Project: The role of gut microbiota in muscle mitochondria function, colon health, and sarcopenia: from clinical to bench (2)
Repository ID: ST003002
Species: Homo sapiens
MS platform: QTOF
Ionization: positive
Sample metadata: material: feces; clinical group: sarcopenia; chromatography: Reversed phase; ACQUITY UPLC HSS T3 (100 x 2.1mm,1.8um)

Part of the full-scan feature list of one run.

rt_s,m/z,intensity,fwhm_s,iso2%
81,287.125,5.7e2,5,-
81,168.065,3.7e2,5,-
81,323.159,3.6e2,6,-
81,212.128,3.6e2,2,-
81,312.107,3.5e2,4,-
81,213.075,2.6e2,3,-
81,290.123,6.7e2,7,-
81,241.126,6.3e2,4,-
82,322.136,1.1e3,13,-
82,239.103,6.0e2,9,-
82,214.117,5.9e2,11,-
82,245.159,5.2e2,4,-
82,221.128,4.6e2,20,-
82,164.107,3.5e2,5,-
82,256.964,2.6e2,4,-
82,264.109,7.9e2,5,-
82,252.084,7.4e2,6,-
82,352.139,7.0e2,10,-
82,142.087,6.9e2,5,-
82,179.964,4.7e2,27,-
82,124.039,3.9e2,13,-
82,136.062,3.3e2,7,-
82,83.050,3.0e2,6,-
83,261.180,1.4e3,6,-
83,234.098,1.3e3,4,-
83,98.060,5.2e2,5,-
83,168.112,3.7e2,7,-
83,251.103,4.8e2,21,-
83,118.086,3.5e2,12,-
83,166.135,3.3e2,10,-
83,235.106,3.3e2,9,-
84,338.112,6.0e2,12,-
84,126.066,4.7e2,5,-
84,204.123,4.0e2,10,-
84,181.133,3.0e2,10,-
84,123.055,3.0e2,3,-
84,257.114,5.1e2,6,-
84,110.060,3.2e2,7,-
84,171.982,3.2e2,6,-
84,154.088,2.3e2,4,-
